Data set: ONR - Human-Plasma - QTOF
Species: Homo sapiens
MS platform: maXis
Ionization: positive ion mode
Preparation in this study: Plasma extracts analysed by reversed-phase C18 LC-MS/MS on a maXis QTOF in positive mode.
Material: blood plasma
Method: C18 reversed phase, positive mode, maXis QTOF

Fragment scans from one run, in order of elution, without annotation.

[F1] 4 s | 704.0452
644.0126, 1000 / 645.0128, 244 / 685.9759, 47

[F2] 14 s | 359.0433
96.9216, 52 / 112.8951, 95 / 114.8919, 32 / 126.9755, 79 / 132.0027, 249 / 138.0533, 52 / 146.0187, 113 / 160.0344, 51 / 175.0454, 85 / 178.0093, 60 / 189.0606, 76 / 199.9906, 412 / 203.0756, 36 / 204.0240, 307 / 226.0059, 73 / 243.0342, 95 / 255.0327, 234 / 257.0483, 162 / 269.0483, 1000 / 270.0498, 113 / 271.0629, 44 / 283.0255, 53 / 287.0578, 58 / 301.0379, 453 / 302.0433, 52 / 315.0532, 100 / 323.0200, 34 / 359.0427, 792

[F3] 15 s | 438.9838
80.9487, 76 / 82.9455, 22 / 126.9755, 27 / 134.0191, 25 / 135.0019, 16 / 138.9059, 62 / 162.0518, 35 / 164.9295, 63 / 191.0390, 30 / 198.8586, 16 / 199.9903, 101 / 203.0531, 23 / 207.0139, 25 / 222.8887, 26 / 255.0320, 49 / 256.8215, 22 / 283.0283, 21 / 309.0404, 16 / 323.0176, 43 / 335.0225, 54 / 337.0421, 21 / 381.0239, 202 / 382.0242, 45 / 383.0095, 16 / 396.9905, 24 / 403.0078, 1000 / 404.0115, 132 / 405.0127, 24

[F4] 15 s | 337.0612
96.9226, 61 / 98.9183, 33 / 132.0030, 404 / 134.0193, 50 / 138.0525, 66 / 145.9830, 35 / 146.0188, 350 / 160.0348, 142 / 162.0500, 92 / 164.0275, 62 / 164.9294, 86 / 175.0447, 154 / 178.0094, 178 / 180.9038, 52 / 182.0428, 55 / 189.0621, 67 / 203.0496, 51 / 203.0760, 281 / 204.0240, 565 / 217.0559, 65 / 221.0495, 76 / 233.0508, 191 / 235.0666, 78 / 247.0661, 83 / 261.0462, 120 / 279.0559, 534 / 280.0569, 56 / 337.0611, 1000

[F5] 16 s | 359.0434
126.9746, 51 / 132.0033, 268 / 134.0170, 58 / 138.0514, 35 / 144.9832, 24 / 146.0188, 119 / 160.0344, 63 / 175.0442, 57 / 178.0082, 66 / 189.0611, 49 / 197.9756, 23 / 199.9902, 394 / 204.0239, 234 / 226.0057, 71 / 241.0170, 22 / 243.0334, 72 / 255.0317, 234 / 257.0482, 213 / 258.0518, 50 / 269.0484, 1000 / 270.0516, 81 / 271.0602, 40 / 283.0274, 41 / 287.0608, 52 / 301.0385, 369 / 302.0410, 30 / 315.0551, 55 / 359.0434, 558

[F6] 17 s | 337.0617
132.0035, 485 / 134.0178, 42 / 138.0527, 113 / 145.9827, 41 / 146.0189, 356 / 160.0348, 120 / 164.0302, 62 / 174.0155, 46 / 175.0457, 247 / 178.0085, 304 / 182.0421, 59 / 189.0614, 61 / 191.0767, 41 / 203.0755, 323 / 204.0244, 713 / 205.0291, 40 / 217.0540, 104 / 221.0526, 86 / 221.0853, 100 / 233.0511, 200 / 235.0656, 47 / 247.0660, 56 / 261.0466, 179 / 279.0555, 740 / 280.0592, 87 / 293.0701, 41 / 317.0578, 41 / 337.0611, 1000

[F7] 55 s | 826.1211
146.0593, 28 / 159.0904, 12 / 188.0704, 373 / 189.0729, 46 / 205.0974, 160 / 206.1018, 28 / 227.0774, 10 / 540.0071, 19 / 622.0288, 1000 / 623.0313, 183 / 624.0374, 21

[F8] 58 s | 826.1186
146.0600, 18 / 188.0702, 371 / 189.0731, 51 / 205.0967, 138 / 206.0999, 26 / 540.0048, 23 / 622.0280, 1000 / 623.0328, 150 / 624.0267, 28

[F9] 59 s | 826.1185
146.0607, 39 / 188.0705, 364 / 189.0743, 37 / 205.0974, 128 / 206.1000, 14 / 540.0098, 16 / 622.0286, 1000 / 623.0311, 146 / 624.0317, 25

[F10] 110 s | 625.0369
331.9534, 13 / 393.9695, 24 / 413.9753, 15 / 415.9723, 15 / 455.9872, 20 / 475.9960, 25 / 477.9894, 42 / 540.0068, 107 / 541.0109, 18 / 558.0163, 37 / 622.0289, 1000 / 623.0314, 170

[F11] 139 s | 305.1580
147.9841, 51 / 163.0064, 133 / 181.0187, 79 / 305.1556, 1000

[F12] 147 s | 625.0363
331.9526, 13 / 393.9705, 22 / 413.9767, 15 / 415.9733, 14 / 455.9872, 20 / 475.9933, 22 / 477.9899, 43 / 540.0056, 113 / 541.0095, 17 / 558.0164, 36 / 622.0285, 1000 / 623.0317, 156

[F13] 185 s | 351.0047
190.1218, 146 / 349.1832, 1000

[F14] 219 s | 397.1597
74.9346, 12 / 97.0659, 12 / 115.9584, 14 / 231.1280, 12 / 361.1832, 81 / 397.1605, 1000

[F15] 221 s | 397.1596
133.9672, 22 / 146.1026, 31 / 256.1012, 30 / 361.1808, 75 / 397.1603, 1000

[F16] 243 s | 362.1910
218.1523, 260 / 229.0712, 265 / 245.0705, 295 / 362.1907, 1000

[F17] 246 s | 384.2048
133.0879, 107 / 277.0878, 69 / 313.1993, 67 / 331.2147, 71 / 384.2045, 1000

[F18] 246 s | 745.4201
443.1130, 12 / 664.0344, 21 / 705.9861, 13 / 745.4199, 1000

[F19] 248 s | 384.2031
72.0819, 40 / 156.1382, 105 / 157.1412, 11 / 178.1198, 228 / 179.1231, 17 / 183.1488, 120 / 184.1518, 10 / 196.1304, 23 / 205.1310, 1000 / 206.1334, 71 / 223.1411, 16 / 230.1053, 11 / 367.2265, 14 / 376.2295, 10

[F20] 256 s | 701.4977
299.1497, 24 / 644.0142, 162 / 701.4937, 1000

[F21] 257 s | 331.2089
187.0853, 24 / 199.0868, 32 / 199.1236, 51 / 209.1088, 20 / 210.0926, 83 / 211.0948, 26 / 212.0992, 49 / 213.1021, 45 / 226.0729, 24 / 227.0828, 71 / 227.1188, 241 / 228.1167, 19 / 237.1025, 19 / 238.0861, 36 / 239.0811, 19 / 240.0898, 115 / 241.0971, 89 / 242.1025, 50 / 255.1127, 1000 / 256.1162, 146 / 266.0817, 38 / 268.0842, 40 / 273.1240, 32 / 283.1077, 75 / 301.1178, 67 / 302.1213, 27 / 329.1924, 43 / 331.2091, 863

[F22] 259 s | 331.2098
84.9621, 19 / 99.0461, 20 / 133.1004, 22 / 163.0870, 28 / 164.0930, 35 / 173.0722, 21 / 184.0772, 19 / 187.0861, 63 / 210.0887, 72 / 211.0908, 24 / 212.0950, 36 / 213.1029, 34 / 223.9680, 19 / 226.0868, 43 / 227.0812, 43 / 227.1169, 124 / 240.0895, 87 / 241.0985, 55 / 255.1133, 402 / 256.1195, 41 / 257.1325, 33 / 268.0965, 57 / 273.1283, 35 / 283.1085, 22 / 285.1211, 43 / 301.1106, 21 / 329.1951, 128 / 331.2081, 1000

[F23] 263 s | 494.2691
111.0439, 40 / 136.0769, 76 / 188.0703, 46 / 243.1108, 51 / 271.1066, 59 / 300.2081, 41 / 332.2244, 80 / 333.0686, 43 / 365.1122, 39 / 455.1819, 54 / 457.1652, 94 / 491.1577, 1000 / 491.2627, 65 / 492.1620, 302 / 492.2948, 60 / 494.2697, 835

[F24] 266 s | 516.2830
299.1448, 41 / 516.2811, 1000

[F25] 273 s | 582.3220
140.0641, 46 / 582.3235, 1000

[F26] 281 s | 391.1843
130.0646, 99 / 132.0446, 85 / 157.0758, 42 / 158.0613, 78 / 175.0835, 53 / 191.0287, 32 / 201.0634, 38 / 219.0759, 109 / 221.0916, 28 / 225.1105, 40 / 246.1874, 36 / 255.0799, 41 / 263.0883, 51 / 297.1173, 31 / 311.1740, 32 / 389.2054, 38 / 389.2501, 1000

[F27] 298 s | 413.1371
105.0696, 31 / 107.0859, 26 / 131.0857, 33 / 142.9388, 1000 / 143.9376, 26 / 144.9359, 35 / 145.1015, 56 / 147.1184, 70 / 157.1034, 87 / 160.9504, 33 / 161.0949, 24 / 161.1294, 28 / 171.1141, 30 / 172.1209, 33 / 173.1296, 30 / 175.1505, 26 / 183.1186, 40 / 184.1227, 27 / 197.1310, 84 / 198.1357, 34 / 199.1486, 37 / 211.1494, 42 / 213.1632, 212 / 214.1669, 43 / 253.1953, 206 / 254.1974, 64 / 271.2041, 65 / 272.2057, 34

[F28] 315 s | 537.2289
199.0247, 51 / 359.2549, 1000 / 360.2596, 262 / 361.2449, 34 / 377.2712, 46 / 378.2615, 37 / 534.3387, 32 / 535.2874, 146

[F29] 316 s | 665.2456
172.0755, 234 / 188.0701, 608 / 189.0742, 101 / 189.1033, 81 / 205.0958, 195 / 229.0985, 152 / 233.0921, 375 / 255.1118, 91 / 269.0944, 112 / 291.0993, 134 / 315.0970, 818 / 315.1335, 1000 / 316.1010, 157 / 316.1366, 177 / 333.1070, 190 / 341.1135, 83 / 425.1335, 197 / 426.1407, 84 / 443.1451, 521 / 444.1485, 156 / 467.2064, 149 / 511.1975, 438 / 512.1996, 195 / 513.2047, 82 / 528.1988, 171 / 529.2078, 409 / 530.2083, 168 / 587.2120, 112

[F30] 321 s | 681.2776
245.0904, 34 / 285.1237, 84 / 286.1304, 42 / 299.1394, 1000 / 300.1439, 166 / 369.1458, 112 / 411.1572, 120 / 429.1657, 775 / 430.1684, 190 / 431.1727, 40 / 511.1920, 41 / 529.2049, 55 / 531.2216, 39

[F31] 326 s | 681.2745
256.1211, 22 / 267.1148, 24 / 268.1172, 24 / 271.1466, 25 / 285.1270, 51 / 286.1304, 53 / 299.0963, 35 / 299.1398, 1000 / 300.1429, 282 / 301.1470, 47 / 315.0969, 108 / 315.1364, 33 / 316.1007, 24 / 333.1129, 32 / 343.1257, 25 / 351.1279, 47 / 369.1460, 69 / 394.1346, 22 / 411.1557, 63 / 412.1544, 28 / 428.1773, 35 / 429.1647, 707 / 430.1682, 239 / 431.1729, 43 / 511.1900, 41 / 529.2090, 32 / 547.2111, 22 / 587.2184, 22

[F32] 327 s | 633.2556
190.0862, 53 / 211.9711, 46 / 250.1782, 43 / 299.1392, 1000 / 300.1430, 175 / 301.1454, 71 / 317.1229, 104 / 327.1414, 64 / 335.1267, 51 / 381.3167, 43 / 382.3171, 107 / 399.1559, 53 / 427.1493, 112 / 428.1460, 73 / 429.1659, 88 / 457.2794, 65

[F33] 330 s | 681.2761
152.0715, 138 / 215.0820, 50 / 231.0751, 51 / 231.1128, 44 / 269.1265, 52 / 299.1385, 1000 / 300.1446, 379 / 301.1466, 111 / 313.1213, 43 / 315.0987, 144 / 317.1090, 79 / 333.1485, 131 / 337.0812, 40 / 355.1676, 48 / 358.1389, 40 / 369.1473, 84 / 383.1573, 76 / 411.1519, 159 / 412.1638, 51 / 429.1659, 589 / 430.1678, 177 / 431.1665, 61 / 511.2039, 147 / 512.1965, 86 / 546.2073, 59 / 587.2209, 96 / 605.2330, 58 / 647.2325, 52

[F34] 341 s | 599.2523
240.1245, 22 / 243.1131, 28 / 255.1141, 18 / 255.1453, 20 / 257.1281, 21 / 271.1478, 17 / 284.1145, 14 / 285.1238, 150 / 286.1260, 24 / 287.1366, 16 / 297.1247, 16 / 299.1389, 1000 / 300.1428, 202 / 301.1197, 61 / 301.1469, 60 / 302.1499, 14 / 303.1329, 48 / 464.1836, 16 / 465.1862, 12 / 582.2393, 13

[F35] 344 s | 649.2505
205.0984, 22 / 225.1027, 11 / 227.1153, 13 / 239.1214, 14 / 253.0960, 14 / 255.1144, 32 / 271.1407, 17 / 282.1139, 14 / 282.1348, 14 / 283.1105, 11 / 284.1194, 19 / 285.1267, 31 / 298.1236, 15 / 299.1393, 1000 / 300.1420, 240 / 301.1152, 67 / 301.1449, 28 / 315.1407, 18 / 325.1166, 16 / 326.1245, 114 / 327.1269, 28 / 371.1563, 22 / 411.1558, 20 / 427.1487, 19 / 428.1566, 67 / 429.1651, 64 / 454.1651, 11 / 649.2532, 58

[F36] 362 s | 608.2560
95.0837, 39 / 123.0401, 45 / 271.1096, 63 / 284.0204, 38 / 297.1248, 328 / 298.1284, 172 / 299.1401, 140 / 301.1220, 40 / 344.1757, 187 / 379.1682, 69 / 402.1866, 39 / 403.1915, 120 / 404.1974, 59 / 450.2095, 79 / 462.2023, 1000 / 463.2036, 323 / 464.2087, 92 / 489.1938, 106 / 490.1964, 173 / 533.1909, 51 / 557.2382, 130 / 558.2380, 40 / 581.7246, 38 / 582.2398, 53 / 583.2522, 73 / 599.2540, 45 / 599.7484, 57

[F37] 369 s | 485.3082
111.0441, 50 / 483.2945, 199 / 485.3073, 1000

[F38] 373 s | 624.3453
255.2104, 112 / 256.2144, 29 / 273.2203, 21 / 289.9446, 14 / 331.9538, 16 / 393.9713, 35 / 413.9761, 19 / 415.9737, 17 / 449.2536, 14 / 455.9881, 26 / 475.9937, 28 / 477.9886, 51 / 540.0052, 127 / 541.0082, 15 / 558.0176, 36 / 622.0284, 1000

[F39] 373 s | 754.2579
286.1349, 209 / 299.1401, 1000 / 300.1425, 164 / 329.0925, 54 / 450.1150, 274 / 468.1232, 142 / 469.1277, 78 / 584.2657, 392 / 585.2664, 208 / 586.2670, 81

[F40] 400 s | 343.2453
91.0521, 44 / 304.0182, 163 / 343.2454, 1000

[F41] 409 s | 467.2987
465.2814, 163 / 467.2965, 1000

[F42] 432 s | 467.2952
81.0718, 59 / 105.0736, 59 / 131.0858, 50 / 305.2481, 81 / 401.3291, 52 / 429.3423, 66 / 467.2953, 1000

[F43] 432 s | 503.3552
119.0832, 26 / 235.1285, 31 / 239.1360, 26 / 317.2148, 26 / 319.2277, 44 / 467.2975, 107 / 468.3002, 44 / 503.3534, 1000

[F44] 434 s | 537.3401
477.3298, 33 / 499.3044, 34 / 537.3402, 1000

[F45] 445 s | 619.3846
248.9807, 36 / 253.1929, 34 / 269.9364, 64 / 274.9324, 45 / 281.2288, 33 / 287.9479, 49 / 289.9421, 49 / 290.9271, 34 / 329.9584, 50 / 331.9539, 138 / 351.9601, 91 / 353.9563, 53 / 371.9666, 33 / 373.9663, 51 / 393.9688, 231 / 395.9685, 32 / 413.9786, 146 / 415.9736, 143 / 439.3202, 69 / 455.9867, 178 / 457.9865, 58 / 475.9929, 239 / 477.9888, 378 / 478.9869, 46 / 540.0068, 1000 / 541.0063, 81 / 558.0167, 337 / 602.0207, 30

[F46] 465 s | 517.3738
337.2106, 35 / 343.2276, 102 / 355.2177, 37 / 517.3711, 1000

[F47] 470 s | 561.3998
293.2121, 69 / 321.2343, 54 / 559.3921, 104 / 561.3950, 1000

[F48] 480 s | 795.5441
123.0362, 31 / 197.0776, 31 / 795.5452, 1000

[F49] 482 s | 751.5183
425.2168, 59 / 425.2897, 52 / 751.5190, 1000

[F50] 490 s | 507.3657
197.0763, 129 / 319.1133, 309 / 322.2385, 119 / 339.2495, 1000 / 375.1710, 580 / 376.1779, 126 / 431.2299, 183 / 432.2399, 140 / 453.2158, 906 / 454.2176, 235 / 487.2982, 165 / 504.3367, 238 / 505.3507, 687 / 507.3637, 839

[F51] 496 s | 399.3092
283.2581, 32 / 311.2931, 994 / 312.2989, 377 / 379.3250, 32 / 399.3092, 1000
